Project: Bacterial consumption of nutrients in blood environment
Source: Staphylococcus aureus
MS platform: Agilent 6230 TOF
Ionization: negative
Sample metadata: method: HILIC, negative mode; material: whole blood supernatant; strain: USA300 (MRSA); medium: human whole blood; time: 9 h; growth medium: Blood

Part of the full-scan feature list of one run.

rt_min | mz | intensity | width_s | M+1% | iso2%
8.98 | 754.748 | 6.0e3 | 6 | - | -
9.02 | 145.974 | 9.3e3 | 22 | - | -
9.03 | 652.792 | 2.6e4 | 88 | - | -
9.03 | 804.740 | 1.8e4 | 78 | - | -
9.03 | 956.685 | 1.0e4 | 53 | - | -
9.03 | 254.905 | 7.8e3 | 13 | - | -
9.03 | 862.696 | 7.1e3 | 49 | - | -
9.03 | 728.745 | 6.5e3 | 11 | - | -
9.03 | 930.684 | 6.0e3 | 15 | - | -
9.05 | 738.753 | 1.0e4 | 62 | - | -
9.05 | 806.739 | 8.7e3 | 89 | - | -
9.05 | 778.738 | 8.5e3 | 70 | - | -
9.07 | 500.843 | 3.0e4 | 104 | 16 | 33
9.07 | 888.699 | 1.3e4 | 64 | - | -
9.07 | 1021.614 | 9.6e3 | 4 | - | -
9.07 | 654.793 | 8.7e3 | 110 | - | -
9.07 | 880.685 | 6.3e3 | 16 | - | -
9.07 | 181.980 | 6.1e3 | 11 | - | -
9.07 | 796.724 | 6.1e3 | 7 | - | -
9.08 | 736.753 | 2.2e4 | 67 | - | -
9.08 | 822.715 | 9.6e3 | 61 | - | -
9.08 | 794.715 | 7.8e3 | 128 | - | -
9.08 | 890.700 | 7.7e3 | 70 | - | -
9.08 | 669.772 | 7.1e3 | 50 | - | -
9.08 | 974.663 | 6.8e3 | 55 | 54 | -
9.10 | 584.805 | 2.8e4 | 73 | 19 | -
9.10 | 350.893 | 8.2e3 | 78 | - | -
9.12 | 1040.644 | 7.4e3 | 58 | 49 | -
9.12 | 220.943 | 6.4e3 | 13 | - | -
9.13 | 1017.656 | 2.5e4 | 15 | 59 | -
9.13 | 821.719 | 6.3e3 | 67 | - | -
9.13 | 737.758 | 6.2e3 | 87 | - | -
9.13 | 1124.608 | 6.1e3 | 18 | - | -
9.15 | 940.652 | 1.2e4 | 26 | 76 | -
9.15 | 670.767 | 1.1e4 | 59 | - | -
9.15 | 972.661 | 9.3e3 | 48 | - | -
9.15 | 906.677 | 9.0e3 | 54 | - | -
9.17 | 111.852 | 8.4e3 | 13 | - | -
9.17 | 86.988 | 6.8e3 | 7 | - | -
9.18 | 904.676 | 1.3e4 | 53 | - | -
9.18 | 838.692 | 1.1e4 | 50 | - | -
9.18 | 253.093 | 8.4e3 | 31 | - | -
9.18 | 878.674 | 6.8e3 | 34 | 57 | -
9.18 | 354.841 | 6.6e3 | 86 | - | -
9.18 | 1019.657 | 6.2e3 | 19 | - | -
9.18 | 1023.116 | 5.9e3 | 7 | 108 | -
9.20 | 668.766 | 2.5e4 | 59 | - | -
9.20 | 820.714 | 2.0e4 | 58 | - | -
9.20 | 366.868 | 1.2e4 | 50 | - | -
9.20 | 450.829 | 1.0e4 | 45 | - | -
9.20 | 586.805 | 9.8e3 | 82 | - | -
9.20 | 854.679 | 9.4e3 | 10 | - | -
9.20 | 1056.624 | 7.9e3 | 51 | - | -
9.20 | 506.791 | 7.4e3 | 71 | - | -
9.20 | 220.938 | 6.7e3 | 33 | - | -
9.22 | 448.830 | 2.7e4 | 49 | - | -
9.22 | 581.525 | 9.8e3 | 137 | - | -
9.22 | 1004.615 | 7.3e3 | 34 | - | -
9.22 | 182.990 | 6.4e3 | 15 | - | -
9.23 | 516.817 | 3.0e4 | 56 | - | -
9.23 | 302.003 | 8.1e3 | 28 | - | -
9.23 | 213.936 | 6.2e3 | 45 | - | -
9.25 | 988.637 | 1.0e4 | 35 | - | -
9.25 | 1072.602 | 6.7e3 | 53 | - | -
9.27 | 684.741 | 2.1e4 | 45 | - | -
9.27 | 836.689 | 1.7e4 | 42 | - | -
9.27 | 301.062 | 1.2e4 | 92 | - | -
9.27 | 852.664 | 1.1e4 | 29 | - | -
9.27 | 282.906 | 1.0e4 | 58 | - | -
9.27 | 548.768 | 6.4e3 | 52 | - | -
9.28 | 1022.600 | 9.9e3 | 25 | - | -
9.28 | 618.755 | 7.7e3 | 40 | - | -
9.28 | 234.100 | 6.8e3 | 28 | - | -
9.28 | 753.734 | 6.5e3 | 59 | - | -
9.30 | 296.881 | 2.7e4 | 45 | - | -
9.30 | 518.817 | 1.1e4 | 58 | - | -
9.30 | 770.710 | 9.0e3 | 47 | - | -
9.30 | 702.730 | 7.9e3 | 27 | - | -
9.30 | 990.640 | 7.2e3 | 46 | - | -
9.30 | 332.991 | 7.1e3 | 12 | - | -
9.32 | 532.791 | 1.9e4 | 42 | - | -
9.32 | 464.804 | 9.9e3 | 29 | - | -
9.32 | 854.673 | 7.9e3 | 32 | - | -
9.32 | 298.880 | 7.5e3 | 47 | - | -
9.32 | 938.640 | 7.0e3 | 30 | - | -
9.32 | 786.696 | 6.4e3 | 23 | - | -
9.33 | 1021.615 | 1.0e4 | 9 | - | -
9.33 | 90.125 | 8.6e3 | 29 | - | -
9.33 | 894.652 | 6.9e3 | 33 | - | -
9.33 | 143.983 | 6.2e3 | 8 | - | -
9.35 | 380.842 | 1.7e4 | 37 | - | -
9.35 | 616.753 | 1.4e4 | 36 | - | -
9.35 | 676.725 | 6.4e3 | 34 | - | -
9.37 | 600.778 | 2.6e4 | 48 | - | -
9.37 | 302.999 | 2.0e4 | 70 | - | -
9.37 | 768.702 | 1.6e4 | 38 | - | -
9.37 | 920.654 | 1.3e4 | 44 | - | -
9.37 | 754.729 | 1.3e4 | 49 | - | -
9.37 | 434.855 | 1.0e4 | 74 | - | -
9.37 | 534.791 | 8.2e3 | 45 | - | -
9.37 | 936.630 | 7.7e3 | 29 | - | -
9.37 | 933.605 | 6.4e3 | 29 | - | -
9.37 | 382.843 | 6.0e3 | 40 | - | -
9.38 | 686.743 | 1.1e4 | 38 | - | -
9.38 | 784.681 | 8.0e3 | 28 | - | -
9.38 | 912.638 | 6.6e3 | 32 | - | -
9.38 | 674.719 | 6.3e3 | 43 | - | -
9.38 | 758.684 | 6.0e3 | 25 | - | -
9.40 | 700.715 | 1.1e4 | 30 | - | -
9.42 | 658.740 | 9.0e3 | 65 | - | -
9.42 | 922.656 | 8.3e3 | 47 | 46 | 49
9.42 | 742.703 | 7.9e3 | 38 | - | -
9.42 | 826.670 | 7.3e3 | 46 | - | -
9.42 | 810.692 | 7.2e3 | 62 | - | -
9.43 | 602.779 | 1.1e4 | 58 | - | -
9.43 | 828.675 | 7.6e3 | 55 | - | -
9.43 | 744.711 | 7.1e3 | 62 | - | -
9.43 | 812.695 | 7.1e3 | 57 | - | -
9.45 | 752.727 | 2.1e4 | 48 | - | -
9.45 | 214.920 | 8.4e3 | 38 | - | -
9.45 | 592.751 | 6.7e3 | 31 | - | -
9.47 | 130.957 | 2.5e4 | 65 | - | -
9.47 | 905.677 | 6.0e3 | 57 | - | -
9.48 | 253.094 | 8.8e3 | 15 | - | -
9.52 | 1038.004 | 8.4e3 | 95 | - | -
9.55 | 269.089 | 1.0e4 | 38 | - | -
9.55 | 223.081 | 8.6e3 | 17 | - | -
9.55 | 590.753 | 6.5e3 | 55 | - | -
9.57 | 351.089 | 6.8e3 | 19 | - | -
9.57 | 514.891 | 6.6e3 | 127 | - | -
9.58 | 332.993 | 8.6e3 | 34 | - | -
9.58 | 428.920 | 7.5e3 | 13 | - | -
9.60 | 276.974 | 1.1e4 | 16 | - | -
9.60 | 331.002 | 8.0e3 | 49 | - | -
9.62 | 344.961 | 1.0e4 | 13 | - | -
9.62 | 412.946 | 6.8e3 | 12 | - | -
9.62 | 512.881 | 6.3e3 | 12 | - | -
9.63 | 239.017 | 2.4e4 | 15 | - | -
9.63 | 260.997 | 9.5e3 | 17 | - | -
9.63 | 350.896 | 7.7e3 | 48 | - | -
9.63 | 664.823 | 6.3e3 | 7 | - | -
9.65 | 266.933 | 1.2e4 | 53 | - | -
9.65 | 223.077 | 9.0e3 | 5 | - | -
9.65 | 360.933 | 6.7e3 | 11 | - | -
9.65 | 496.906 | 6.7e3 | 14 | - | -
9.65 | 988.646 | 6.6e3 | 28 | - | -
9.65 | 464.806 | 6.0e3 | 25 | - | -
9.67 | 234.098 | 7.3e3 | 11 | - | -
9.67 | 254.954 | 7.1e3 | 11 | - | -
9.67 | 248.040 | 6.8e3 | 14 | - | -
9.70 | 63.982 | 6.0e3 | 48 | - | -
9.70 | 174.958 | 6.0e3 | 29 | - | -
9.72 | 726.729 | 8.9e3 | 94 | - | -
9.72 | 660.746 | 6.1e3 | 57 | - | -
9.77 | 198.946 | 1.3e4 | 119 | - | -
9.77 | 250.131 | 6.2e3 | 25 | - | -
9.77 | 956.686 | 6.0e3 | 36 | - | -
9.77 | 449.268 | 6.0e3 | 115 | - | -
9.78 | 211.082 | 8.6e3 | 54 | - | -
9.78 | 331.076 | 6.3e3 | 12 | - | -
9.78 | 120.928 | 6.2e3 | 104 | - | -
9.78 | 742.710 | 6.1e3 | 24 | - | -
9.80 | 403.263 | 2.6e4 | 128 | - | -
9.80 | 722.776 | 6.6e3 | 25 | - | -
9.82 | 422.829 | 8.6e3 | 100 | - | -
9.82 | 878.683 | 6.0e3 | 58 | - | -
9.83 | 1021.616 | 1.1e4 | 16 | - | -
9.87 | 644.769 | 7.1e3 | 72 | - | -
9.88 | 194.101 | 1.5e4 | 56 | - | -
9.88 | 220.946 | 1.0e4 | 28 | - | -
9.88 | 574.779 | 9.6e3 | 74 | - | -
9.88 | 796.714 | 6.2e3 | 56 | - | -
9.93 | 118.930 | 1.6e4 | 142 | - | -
9.93 | 515.388 | 8.1e3 | 104 | - | -
9.95 | 339.227 | 2.5e4 | 75 | - | -
9.97 | 862.701 | 6.4e3 | 38 | - | -
9.98 | 138.018 | 1.8e4 | 185 | - | -
9.98 | 338.867 | 9.8e3 | 140 | - | -
9.98 | 223.043 | 9.6e3 | 7 | - | -
9.98 | 250.124 | 9.1e3 | 9 | - | -
9.98 | 490.816 | 8.4e3 | 84 | - | -
9.98 | 712.755 | 6.6e3 | 124 | - | -
9.98 | 856.745 | 6.1e3 | 35 | - | -
10.03 | 507.338 | 1.2e4 | 135 | - | -
10.03 | 220.943 | 1.2e4 | 8 | - | -
10.03 | 270.879 | 8.7e3 | 97 | - | -
10.03 | 642.766 | 8.6e3 | 111 | - | -
10.03 | 256.129 | 6.7e3 | 11 | - | -
10.05 | 298.151 | 1.4e4 | 95 | - | -
10.05 | 710.753 | 8.4e3 | 154 | - | -
10.05 | 251.097 | 8.4e3 | 19 | - | -
10.05 | 177.064 | 8.1e3 | 83 | - | -
10.05 | 196.024 | 6.2e3 | 26 | - | -
10.05 | 561.394 | 6.0e3 | 154 | - | -
10.07 | 1021.645 | 1.0e4 | 6 | - | -
10.07 | 155.005 | 8.4e3 | 19 | - | -
10.10 | 214.009 | 6.5e3 | 7 | - | -
10.13 | 252.012 | 6.0e3 | 7 | - | -
10.15 | 112.040 | 2.9e4 | 101 | - | -
10.15 | 250.119 | 1.2e4 | 28 | - | -
10.15 | 404.266 | 1.1e4 | 91 | - | -
10.15 | 160.955 | 7.0e3 | 49 | - | -
10.15 | 253.032 | 6.4e3 | 11 | - | -
10.17 | 262.089 | 3.0e4 | 51 | - | -
10.17 | 366.138 | 1.6e4 | 51 | 24 | -
10.17 | 266.936 | 1.2e4 | 74 | - | -
10.17 | 224.998 | 6.6e3 | 12 | - | -
10.18 | 239.016 | 3.3e4 | 12 | - | -
10.18 | 364.087 | 2.4e4 | 30 | 24 | -
10.18 | 260.998 | 1.4e4 | 11 | - | -
10.18 | 296.978 | 9.1e3 | 77 | - | -
10.18 | 242.021 | 8.0e3 | 79 | - | -
10.18 | 480.133 | 7.8e3 | 18 | - | -
10.18 | 328.985 | 7.6e3 | 10 | - | -
10.18 | 792.851 | 6.4e3 | 42 | - | -
10.20 | 223.048 | 1.4e4 | 13 | - | -
10.20 | 276.976 | 8.0e3 | 6 | - | -
10.20 | 412.947 | 7.7e3 | 14 | - | -
10.22 | 105.960 | 9.0e3 | 117 | - | -
10.22 | 344.964 | 7.9e3 | 13 | - | -
10.22 | 132.949 | 6.7e3 | 28 | - | -
10.22 | 480.933 | 6.5e3 | 14 | - | -
10.23 | 362.940 | 6.5e3 | 215 | - | -
10.25 | 649.512 | 2.2e4 | 77 | - | -
10.25 | 220.950 | 1.3e4 | 12 | - | -
10.25 | 90.126 | 1.1e4 | 20 | - | -
10.25 | 340.231 | 7.8e3 | 83 | - | -
10.25 | 172.951 | 7.5e3 | 18 | - | -
10.25 | 270.067 | 7.5e3 | 11 | - | -
10.25 | 155.052 | 6.3e3 | 30 | - | -
10.27 | 237.087 | 2.8e4 | 86 | - | -
10.27 | 182.989 | 9.7e3 | 79 | - | -
10.27 | 334.928 | 7.2e3 | 42 | - | -
10.27 | 408.853 | 6.2e3 | 62 | - | -
10.30 | 144.922 | 1.4e4 | 59 | - | -
10.30 | 650.516 | 9.8e3 | 81 | - | -
10.30 | 207.087 | 8.5e3 | 32 | - | -
10.30 | 522.322 | 8.1e3 | 48 | 55 | -
10.30 | 1065.925 | 6.2e3 | 64 | - | -
10.30 | 300.070 | 6.2e3 | 13 | - | -
10.32 | 321.081 | 3.2e4 | 32 | 18 | -
10.32 | 226.051 | 9.5e3 | 48 | - | -
10.32 | 238.089 | 6.1e3 | 49 | - | -
10.32 | 217.012 | 6.0e3 | 7 | - | -
10.33 | 253.092 | 1.2e4 | 35 | - | -
10.33 | 490.818 | 8.0e3 | 64 | - | -
10.33 | 747.490 | 7.2e3 | 190 | - | -
10.33 | 196.026 | 6.5e3 | 9 | - | -
10.35 | 297.149 | 1.7e4 | 65 | - | -
10.35 | 250.126 | 8.3e3 | 7 | - | -
10.35 | 99.972 | 7.4e3 | 65 | - | -
10.35 | 629.380 | 6.8e3 | 60 | - | -
10.37 | 176.045 | 1.6e4 | 114 | - | -
10.37 | 558.805 | 9.1e3 | 102 | - | -
10.37 | 1037.991 | 8.2e3 | 21 | - | -
10.37 | 214.007 | 7.9e3 | 13 | - | -
10.37 | 270.071 | 7.5e3 | 7 | - | -
10.37 | 66.000 | 6.8e3 | 97 | - | -
10.38 | 151.050 | 2.6e4 | 144 | - | -
10.38 | 240.088 | 1.6e4 | 112 | - | -
10.38 | 476.842 | 7.5e3 | 103 | - | -
10.38 | 815.476 | 7.4e3 | 73 | - | -
10.38 | 251.099 | 7.3e3 | 37 | - | -
10.38 | 628.792 | 7.1e3 | 82 | - | -
10.38 | 214.956 | 6.5e3 | 8 | - | -
10.40 | 223.058 | 1.2e4 | 6 | - | -
10.40 | 211.085 | 1.0e4 | 43 | - | -
10.40 | 497.303 | 8.9e3 | 52 | - | -
10.40 | 792.855 | 6.1e3 | 19 | - | -
10.42 | 155.006 | 9.1e3 | 7 | - | -
10.42 | 174.957 | 7.7e3 | 27 | - | -
10.42 | 326.186 | 7.3e3 | 86 | - | -
10.42 | 260.910 | 6.4e3 | 17 | - | -
10.42 | 162.947 | 6.1e3 | 32 | - | -
10.42 | 188.971 | 6.0e3 | 7 | - | -
10.43 | 145.971 | 2.6e4 | 61 | - | -
10.43 | 301.068 | 1.3e4 | 109 | - | -
10.43 | 262.909 | 7.7e3 | 52 | - | -
10.43 | 379.143 | 7.7e3 | 19 | - | -
10.43 | 264.108 | 7.1e3 | 29 | - | -
10.43 | 188.915 | 6.0e3 | 105 | - | -
10.43 | 132.918 | 6.0e3 | 8 | - | -
10.45 | 495.302 | 1.9e4 | 59 | 46 | -
10.45 | 182.027 | 1.2e4 | 33 | - | -
10.47 | 220.948 | 1.4e4 | 18 | - | -
10.47 | 300.077 | 7.6e3 | 17 | - | -
10.47 | 735.453 | 6.1e3 | 44 | - | -
10.48 | 270.075 | 7.4e3 | 9 | - | -
10.48 | 162.944 | 6.5e3 | 15 | - | -
10.50 | 310.115 | 9.9e3 | 29 | - | -
10.52 | 351.089 | 6.4e3 | 10 | - | -
10.52 | 418.883 | 6.1e3 | 64 | - | -
10.53 | 186.917 | 1.2e4 | 126 | - | -
10.55 | 378.102 | 2.6e4 | 28 | - | -
10.55 | 846.729 | 6.5e3 | 78 | - | -
10.55 | 486.871 | 6.3e3 | 94 | - | -
10.57 | 1038.016 | 6.7e3 | 9 | - | -
10.57 | 193.083 | 6.5e3 | 67 | - | -
10.58 | 694.777 | 9.6e3 | 98 | 39 | 73
10.58 | 211.081 | 6.8e3 | 22 | - | -
10.58 | 216.019 | 6.4e3 | 24 | - | -
10.58 | 780.739 | 6.0e3 | 25 | - | -
10.60 | 269.085 | 2.5e4 | 14 | - | -
10.60 | 250.129 | 9.3e3 | 15 | - | -
10.60 | 406.855 | 9.3e3 | 109 | - | -
10.60 | 271.076 | 6.6e3 | 10 | - | -
10.60 | 379.136 | 6.4e3 | 7 | - | -
10.60 | 830.750 | 6.3e3 | 73 | - | -
10.62 | 563.151 | 6.7e3 | 10 | - | -
10.62 | 684.755 | 6.1e3 | 33 | - | -
10.63 | 223.070 | 1.4e4 | 11 | - | -
10.63 | 1021.603 | 1.1e4 | 12 | - | -
10.63 | 286.059 | 8.1e3 | 7 | - | -
10.63 | 307.065 | 7.3e3 | 25 | - | -
10.67 | 216.022 | 6.8e3 | 9 | - | -
10.68 | 111.868 | 1.0e4 | 8 | - | -
10.68 | 1038.008 | 8.3e3 | 9 | - | -
10.70 | 474.842 | 1.1e4 | 93 | - | -
10.70 | 157.009 | 8.2e3 | 67 | - | -
10.70 | 362.941 | 6.7e3 | 8 | - | -
10.70 | 224.995 | 6.3e3 | 8 | - | -
10.72 | 176.842 | 1.4e4 | 92 | - | -
10.72 | 250.124 | 9.1e3 | 6 | - | -
10.72 | 762.765 | 8.8e3 | 94 | - | -
10.72 | 856.752 | 6.5e3 | 67 | - | -
10.73 | 162.946 | 6.3e3 | 9 | - | -
10.75 | 704.804 | 1.2e4 | 104 | - | -
10.75 | 772.790 | 1.0e4 | 95 | - | -
10.77 | 626.791 | 1.1e4 | 101 | - | -
10.77 | 544.829 | 7.0e3 | 87 | - | -
10.77 | 340.064 | 6.4e3 | 9 | - | -
10.77 | 270.880 | 6.1e3 | 10 | - | -
10.78 | 145.974 | 2.0e4 | 70 | - | -
10.78 | 182.986 | 1.1e4 | 14 | - | -
10.78 | 198.953 | 1.0e4 | 31 | - | -
10.78 | 256.902 | 7.1e3 | 49 | - | -
10.78 | 270.056 | 6.1e3 | 14 | - | -
10.80 | 213.942 | 2.5e4 | 51 | - | -
10.80 | 162.943 | 6.1e3 | 9 | - | -
10.82 | 339.223 | 1.6e4 | 23 | - | -
10.82 | 90.133 | 1.2e4 | 11 | - | -
10.82 | 370.088 | 7.0e3 | 8 | - | -
10.82 | 260.909 | 6.6e3 | 18 | - | -
10.83 | 302.099 | 1.7e4 | 9 | 26 | -
10.83 | 111.861 | 1.1e4 | 10 | - | -
10.85 | 226.050 | 9.9e3 | 16 | - | -
10.85 | 217.015 | 8.3e3 | 39 | - | -
10.85 | 224.995 | 6.7e3 | 10 | - | -
10.85 | 219.951 | 6.7e3 | 25 | - | -
10.87 | 580.314 | 8.0e3 | 7 | 45 | -
10.87 | 313.091 | 7.2e3 | 10 | - | -
10.90 | 274.947 | 1.3e4 | 37 | - | -
10.90 | 286.038 | 1.0e4 | 6 | - | -
10.91 | 552.857 | 1.9e4 | 99 | - | -
10.91 | 182.988 | 1.1e4 | 8 | - | -
10.93 | 610.816 | 1.1e4 | 74 | - | -
10.93 | 265.942 | 9.7e3 | 100 | - | -
10.93 | 612.816 | 6.6e3 | 84 | - | -
10.95 | 251.099 | 6.2e3 | 8 | - | -
10.96 | 327.100 | 6.7e3 | 7 | - | -
10.96 | 814.773 | 6.5e3 | 29 | - | -
10.96 | 840.776 | 6.4e3 | 38 | - | -
10.96 | 575.325 | 6.1e3 | 26 | - | -
10.98 | 90.127 | 1.3e4 | 17 | - | -
10.98 | 264.108 | 9.0e3 | 7 | - | -
10.98 | 334.927 | 6.3e3 | 30 | - | -
11.00 | 310.114 | 1.4e4 | 10 | - | -
11.00 | 792.852 | 6.1e3 | 11 | - | -
11.01 | 385.938 | 6.5e3 | 154 | - | -
11.03 | 322.893 | 1.4e4 | 97 | - | -
11.03 | 283.007 | 1.3e4 | 88 | - | -
11.03 | 217.936 | 7.2e3 | 67 | - | -
11.05 | 279.077 | 2.5e4 | 20 | - | -
11.05 | 220.945 | 1.6e4 | 43 | - | -
11.05 | 252.053 | 1.0e4 | 17 | - | -
11.05 | 211.086 | 9.0e3 | 20 | - | -
11.05 | 756.813 | 8.4e3 | 43 | - | -
11.05 | 188.967 | 7.4e3 | 23 | - | -
11.05 | 270.053 | 6.1e3 | 10 | - | -
11.06 | 620.843 | 1.7e4 | 89 | 21 | -
11.06 | 206.960 | 1.1e4 | 83 | - | -
11.06 | 252.059 | 1.1e4 | 10 | - | -
11.06 | 262.911 | 8.8e3 | 39 | - | -
11.06 | 260.910 | 7.4e3 | 24 | - | -
11.08 | 242.021 | 6.5e3 | 18 | - | -
11.10 | 194.101 | 2.0e4 | 16 | - | -
11.10 | 254.904 | 1.3e4 | 100 | - | -
11.10 | 542.830 | 1.1e4 | 92 | - | -
11.11 | 182.984 | 1.2e4 | 34 | - | -
11.11 | 688.828 | 1.2e4 | 72 | - | -
11.11 | 296.975 | 7.2e3 | 6 | - | -
11.13 | 678.803 | 1.0e4 | 75 | - | -
11.13 | 397.081 | 6.5e3 | 11 | - | -
11.15 | 172.947 | 1.2e4 | 59 | - | -
11.15 | 303.000 | 9.8e3 | 41 | - | -
11.15 | 217.015 | 8.5e3 | 21 | - | -
11.15 | 224.992 | 7.9e3 | 9 | - | -
11.15 | 580.312 | 6.8e3 | 6 | - | -
11.16 | 274.176 | 2.7e4 | 10 | - | -
11.16 | 468.895 | 2.7e4 | 70 | - | -
